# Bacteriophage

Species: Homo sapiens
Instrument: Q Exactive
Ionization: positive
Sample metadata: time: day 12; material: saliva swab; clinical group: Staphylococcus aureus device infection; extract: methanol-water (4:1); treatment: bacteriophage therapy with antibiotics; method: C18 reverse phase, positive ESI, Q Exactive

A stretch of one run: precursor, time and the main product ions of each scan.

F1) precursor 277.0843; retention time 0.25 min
271.9558:503 258.9404:393 254.9518:165 243.9615:475 236.9423:219 236.8711:623 234.8817:206 220.8964:580 218.8602:999 217.0107:180 202.8862:556 174.9447:344 156.9335:332 124.9228:205 122.9239:196 98.9011:167 96.9218:344 84.9111:377 51.9459:142

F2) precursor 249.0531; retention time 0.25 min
231.0363:47 221.0512:61 219.0348:42 207.0352:80 191.0400:41 189.0245:662 185.0295:71 183.0139:45 180.9047:38 177.0246:187 173.0296:313 171.0140:131 161.0296:299 159.0140:240 155.0190:285 147.0139:999 143.0190:392 131.0190:75 129.0033:482 119.0190:108 112.8958:279 101.0083:45

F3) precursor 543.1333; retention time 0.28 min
543.1321:999 381.0818:67 323.3101:60 282.1615:65 236.9340:66 214.8501:104 212.8533:458 198.8774:79 196.8792:325 180.9043:120 164.9304:77 114.8931:193 112.8958:478 86.1203:53 70.9682:45

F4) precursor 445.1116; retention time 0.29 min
445.1083:487 370.7657:114 352.7563:203 336.7796:69 279.0382:79 257.8578:82 252.9171:70 234.9083:141 234.8337:126 220.8958:68 218.8611:64 214.8497:92 212.8532:999 198.8783:69 196.8787:684 180.9045:247 158.9965:116 140.0893:62 139.9151:61 114.8931:245 112.8958:563

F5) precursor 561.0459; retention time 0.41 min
463.0714:168 403.0490:150 361.0407:45 343.0282:999 309.3603:36 301.0168:178 283.0067:524 240.9947:97 222.9845:36 216.9959:105 198.9856:429 186.0587:35 87.8950:36

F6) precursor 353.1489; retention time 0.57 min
307.1421:189 273.0555:32 255.0482:347 237.0644:172 219.0541:999 209.0697:133 191.0592:507 189.0429:116 172.9527:34 151.0274:53 133.0173:83 131.0009:26 84.9601:20 56.9653:69

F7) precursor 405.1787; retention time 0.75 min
359.1749:101 345.1633:517 341.1635:103 302.1584:266 298.2732:40 263.0806:179 262.0316:50 245.0697:999 235.0853:47 227.0593:235 217.0752:547 199.0641:350 143.1053:43 133.1244:37 65.8852:32 56.0517:30

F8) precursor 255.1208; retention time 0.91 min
255.1194:999 237.1104:72 230.0095:56 172.9523:131 154.9415:79 95.0493:53 84.9599:95

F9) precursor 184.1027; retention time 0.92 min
184.1029:999 166.1237:47 161.0123:66 150.9691:49 138.0902:48 124.9994:52 119.8744:41 87.0442:57 86.0965:85 56.9654:70

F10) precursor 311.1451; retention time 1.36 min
311.1460:999 293.1347:54 291.9105:44 251.1266:48 173.0210:49 127.0863:66 112.9569:36 70.0655:102

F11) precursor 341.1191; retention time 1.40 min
341.1183:999 281.1476:126 276.9693:59 232.9750:56 222.8417:50 195.0992:542 122.9594:62

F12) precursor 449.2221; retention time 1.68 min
449.2219:569 389.1900:999 372.1647:64 346.1833:508 187.1747:49 94.0562:42 74.0765:41 51.9567:39

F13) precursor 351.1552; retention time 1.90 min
293.1370:652 291.1310:999 225.2777:431 75.9262:370 68.9095:324

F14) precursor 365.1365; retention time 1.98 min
365.1361:999 347.1678:533 243.0985:34 185.0806:47 167.8722:28

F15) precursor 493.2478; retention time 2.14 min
493.2482:492 433.2159:999 416.1880:39 390.2098:370 199.0947:32 171.0628:26 127.0368:28 111.0418:30

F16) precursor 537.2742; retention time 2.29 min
537.2748:525 494.2739:21 477.2425:999 460.2178:48 434.2911:26 434.2359:367 412.3150:21 243.1209:26 171.0626:38 155.0681:44 141.0523:24 111.0417:21

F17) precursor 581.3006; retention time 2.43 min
581.2998:440 521.2686:999 478.2620:190 340.6953:46 222.2501:44 205.0466:49 150.1855:45 99.9315:40

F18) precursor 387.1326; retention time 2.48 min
387.1332:318 369.1243:20 254.0705:23 249.0648:396 231.0542:999 213.0434:250

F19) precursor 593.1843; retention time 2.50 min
593.1843:999 365.0841:88 251.0888:220 250.0822:204 219.0625:62 206.0520:56 205.0477:201 143.8873:55 70.0654:66

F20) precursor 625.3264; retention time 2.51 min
625.3243:696 565.2947:999 522.2892:345 107.9715:52

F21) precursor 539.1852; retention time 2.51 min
539.1835:999 479.2477:175 335.1387:55 241.9981:64 175.0370:344 133.0182:47

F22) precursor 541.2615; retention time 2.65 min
541.2654:999 385.0443:46 329.0837:50 190.9055:42 181.0496:128 95.0491:48 86.0977:41 70.0656:62

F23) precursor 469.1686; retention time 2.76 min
469.1677:999 451.2675:110 419.0961:42 411.2337:59 397.7206:43 251.1253:44 249.1169:42 245.0651:39 197.0096:48 185.0420:63 163.0971:42 95.0103:33 70.0654:32

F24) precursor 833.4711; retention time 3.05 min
833.4717:999 733.0790:68 583.3585:68 456.3091:73 343.7299:70 290.9211:69 246.0795:74 151.0759:85 131.0853:88 107.0854:81 105.0701:112 95.0492:135 93.8761:61 91.0544:70 83.0494:107 81.0704:103 81.0338:177 79.0548:65 70.0657:68 65.9744:52

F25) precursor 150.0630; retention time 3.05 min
150.0626:999 106.0365:868 105.0332:257 96.0522:22

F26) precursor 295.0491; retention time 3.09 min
295.0490:249 285.0646:196 267.0542:498 253.0860:112 249.1469:30 237.0912:450 225.0916:25 220.0275:32 219.0807:60 215.0228:423 211.0755:90 209.1174:43 209.0962:32 199.0755:53 197.0121:999 179.0015:146 163.0753:39 160.9910:24 127.1123:28 125.0595:31 71.0494:29 56.9653:53

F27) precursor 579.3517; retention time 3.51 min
579.3531:999 463.2631:101 457.3024:58 309.1669:66 175.1658:55 131.0861:72 117.0697:48 109.0651:47 107.0858:56 107.0494:52 97.0650:57 95.0851:64 95.0490:58 93.0699:72 91.0544:67 89.0599:67 83.0493:118 81.0703:52 81.0338:139 79.0544:103 67.0547:53 66.9763:48

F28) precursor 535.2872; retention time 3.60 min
455.8011:506 419.2007:807 379.2091:693 342.2100:498 335.1851:847 184.2003:488 151.1123:578 151.0747:442 149.0966:881 135.0810:556 133.0862:923 123.0423:465 119.0850:693 109.0646:566 107.0858:732 97.0650:500 89.0600:999 81.0336:730 67.0547:560 64.9025:386 61.0685:392

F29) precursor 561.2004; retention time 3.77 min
515.1949:43 399.1126:27 341.0916:126 323.0804:999 313.0960:159 295.0855:532 277.0742:59 237.0439:52 215.0227:240 197.0122:567 191.0594:25 179.0016:106 160.9915:21

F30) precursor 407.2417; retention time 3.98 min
407.2437:999 389.2289:60 383.0727:55 233.1158:56 153.0919:77 149.0596:79 143.0854:78 139.1111:63 137.0965:68 135.0802:83 127.1120:59 111.0806:74 109.1009:59 109.0648:56 107.0857:64 105.0334:63 99.0442:72 95.0855:105 93.0699:61 81.0705:73 79.0547:59 59.0498:68
